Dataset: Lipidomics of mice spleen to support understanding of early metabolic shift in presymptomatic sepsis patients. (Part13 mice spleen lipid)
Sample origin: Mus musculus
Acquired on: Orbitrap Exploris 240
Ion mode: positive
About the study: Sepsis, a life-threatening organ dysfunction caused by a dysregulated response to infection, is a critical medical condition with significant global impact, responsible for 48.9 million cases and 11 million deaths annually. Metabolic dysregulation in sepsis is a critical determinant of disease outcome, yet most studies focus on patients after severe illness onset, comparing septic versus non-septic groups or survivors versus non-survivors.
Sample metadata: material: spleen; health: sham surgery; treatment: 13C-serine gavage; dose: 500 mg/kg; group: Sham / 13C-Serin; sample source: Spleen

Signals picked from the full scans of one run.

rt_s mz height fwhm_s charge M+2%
827 1044.223 4.7e5 14 - -
827 907.245 3.8e5 3 - -
828 663.454 3.9e6 36 1 -
828 1042.226 4.8e5 10 - -
828 1159.183 4.1e5 7 - -
828 1115.310 1.2e6 5 - -
828 1114.319 1.1e6 4 1 -
828 1199.139 6.9e5 6 - -
828 1345.241 5.6e5 16 - -
828 848.717 5.0e5 3 1 -
828 1101.303 4.7e5 7 - -
828 1222.328 4.4e5 3 1 104
828 1086.283 3.9e5 4 - -
828 1100.300 3.4e5 5 - -
829 1116.322 1.3e6 5 - -
829 1087.283 4.6e5 5 - -
829 622.606 3.0e5 7 - -
830 594.582 2.4e6 4 1 16
830 868.680 1.9e6 6 1 19
830 620.598 1.7e6 4 - -
830 616.564 1.5e6 4 1 -
830 1371.163 1.2e6 3 1 73
830 576.572 1.1e6 4 - -
830 774.601 1.1e6 5 1 -
830 642.580 1.1e6 3 - -
830 667.671 7.8e5 3 - -
830 602.588 5.6e5 3 - -
830 693.687 5.1e5 3 - -
830 697.240 4.6e5 3 - -
830 1207.321 4.5e5 3 - -
830 1348.238 3.2e5 14 - -
830 1143.222 2.5e6 3 1 57
830 708.512 2.4e6 19 - -
830 1102.317 2.0e6 3 1 82
830 1142.220 1.9e6 3 - -
830 792.671 1.5e6 4 1 -
830 1202.227 1.2e6 3 1 -
830 1262.193 1.2e6 3 1 -
830 1370.162 7.7e5 4 - -
830 855.740 6.5e5 3 - -
830 696.240 5.8e5 3 - -
830 1198.139 5.6e5 5 - -
830 1426.229 5.2e5 3 1 -
830 1114.188 5.1e5 3 - -
830 1200.138 4.5e5 6 1 -
830 1272.245 4.0e5 14 - -
830 1370.364 3.8e5 5 1 -
831 1218.256 2.2e6 5 1 -
831 848.638 1.9e6 4 1 34
831 1258.107 1.8e6 5 1 82
831 1257.107 1.4e6 4 - -
831 1039.250 1.1e6 3 1 86
831 1244.132 1.1e6 3 1 -
831 1160.362 1.0e6 5 1 -
831 1158.363 9.2e5 5 1 -
831 869.754 6.2e5 4 1 -
831 951.199 5.9e5 3 - -
831 883.770 5.4e5 4 1 -
831 837.682 5.2e5 5 1 -
831 900.651 5.2e5 4 - -
831 950.199 5.0e5 4 - -
831 1174.289 4.2e5 4 - -
831 894.635 4.0e5 5 1 -
831 1084.186 3.7e5 4 1 -
831 1247.287 3.3e5 3 1 85
831 371.241 3.2e5 14 - -
831 1180.280 3.0e5 5 - -
831 1306.253 3.0e5 3 1 -
832 638.572 1.4e6 4 1 -
832 643.528 9.6e5 4 - -
832 1324.323 9.6e5 7 - -
832 1322.328 6.3e5 6 - -
832 1326.317 5.9e5 7 - -
832 1043.224 5.5e5 14 - -
832 800.616 4.9e5 4 - -
832 1197.138 4.5e5 7 - -
832 1289.269 3.9e5 6 - -
832 1296.333 3.5e5 3 - -
832 844.670 3.3e5 3 - -
832 710.518 3.3e5 14 - -
832 1445.383 2.3e6 3 1 90
832 1444.381 1.6e6 3 - -
832 789.684 9.7e5 5 1 -
832 1271.258 8.3e5 5 - -
832 766.656 5.3e5 4 1 -
832 822.623 4.5e5 3 - -
832 628.551 3.9e5 7 - -
832 922.770 3.4e5 3 - -
833 1054.222 2.1e6 3 1 88
833 1068.240 1.6e6 3 1 89
833 1052.209 8.7e5 3 1 -
833 1342.335 7.4e5 5 - -
833 1210.275 7.0e5 3 - -
833 950.802 4.0e5 4 - -
833 1212.271 3.9e5 3 - -
833 1192.238 3.3e5 13 1 -
834 698.255 3.8e6 3 1 47
834 1284.278 1.3e6 7 1 -
834 808.619 1.2e6 3 - -
834 705.688 1.1e6 3 1 -
834 1288.270 6.0e5 16 - -
834 701.409 4.8e5 16 - -
834 684.569 1.8e6 3 1 -
835 620.598 2.0e6 5 - -
835 1146.127 9.1e5 3 - -
835 1341.335 8.3e5 12 - -
836 359.029 3.6e6 5 1 -
836 1103.317 1.9e6 3 - -
836 824.613 9.3e5 5 - -
836 1261.373 3.5e6 5 - -
836 1185.312 3.1e6 3 1 96
836 1224.527 2.9e6 3 - -
836 1247.356 2.8e6 4 - -
836 299.062 2.3e6 6 - -
836 1205.328 2.1e6 3 1 110
836 1310.196 1.8e6 5 - -
836 285.010 1.7e6 3 - -
836 1088.324 1.7e6 3 1 -
836 1366.259 1.4e6 5 - -
836 227.450 1.2e6 4 - -
836 1371.364 1.1e6 6 1 -
836 1273.355 1.1e6 3 - -
836 305.331 1.1e6 4 - -
836 305.581 1.1e6 4 - -
836 305.342 1.0e6 3 - -
836 305.591 1.0e6 3 - -
836 305.092 1.0e6 3 - -
836 305.841 1.0e6 3 - -
836 724.531 6.8e5 5 - -
836 415.037 6.6e5 4 - -
837 1311.196 3.3e6 4 1 59
837 355.070 3.0e6 6 - -
837 1367.258 2.1e6 4 1 66
837 268.979 1.7e6 5 - -
837 1141.207 1.5e6 5 - -
837 288.922 9.8e5 16 - -
837 638.656 9.7e5 9 - -
837 1235.359 9.6e5 4 1 -
837 371.102 8.1e5 7 - -
837 445.120 8.0e5 5 - -
837 1162.284 1.5e6 6 1 -
837 1140.209 1.2e6 2 - -
837 823.666 1.2e6 4 1 -
837 1155.183 1.1e6 5 - -
837 225.043 8.6e5 5 - -
837 1158.182 6.3e5 5 - -
838 963.250 1.5e6 3 - -
838 1287.271 1.2e6 29 1 -
838 1081.362 1.1e6 3 - -
838 429.089 1.1e6 5 - -
838 764.574 1.1e6 64 - -
838 1342.336 8.4e5 5 - -
839 1082.375 3.2e6 3 1 63
839 982.296 2.5e6 3 1 72
839 936.305 1.9e6 3 - -
839 937.307 1.8e6 3 1 53
839 999.289 1.8e6 3 1 55
839 1279.226 1.6e6 3 1 -
839 964.253 1.5e6 3 1 -
839 998.289 1.5e6 5 - -
839 833.605 9.4e5 3 - -
839 1055.354 4.8e5 3 - -
839 1027.312 4.6e5 2 - -
839 1113.339 3.8e6 3 1 75
839 1390.191 3.7e6 6 1 -
839 1112.339 3.1e6 3 - -
839 1442.256 2.7e6 9 1 -
839 828.650 2.5e6 3 1 28
839 1446.256 2.0e6 6 1 43
839 564.644 1.8e6 3 1 -
839 1264.205 1.5e6 3 1 -
839 1308.294 9.6e5 4 - -
840 1324.322 2.4e6 14 1 -
840 1322.323 1.9e6 12 - -
840 1284.272 1.1e6 17 - -
840 1327.316 9.1e5 4 1 25
840 1358.255 6.8e5 3 - -
840 665.461 5.8e5 16 - -
840 1414.221 5.1e5 3 1 -
840 242.121 4.2e5 5 - -
840 1429.237 4.0e5 4 - -
840 1151.317 3.7e5 11 - -
841 744.242 1.3e6 3 1 -
841 966.316 8.8e5 5 1 67
841 808.623 8.7e5 4 1 -
841 1250.225 6.6e5 3 1 -
841 1160.364 4.6e5 3 - -
841 1289.270 4.2e5 10 - -
841 1158.364 3.8e5 3 1 -
841 776.653 1.5e6 5 1 -
841 1072.305 1.1e6 6 - -
841 803.672 8.8e5 7 - -
841 1039.250 5.5e5 5 - -
841 686.440 5.4e5 12 - -
841 1281.314 4.8e5 5 1 -
842 1134.348 3.3e6 5 - -
842 1080.239 2.1e6 4 1 72
842 1140.734 2.0e6 3 1 27
842 1117.335 1.8e6 7 1 69
842 1096.217 1.5e6 4 1 59
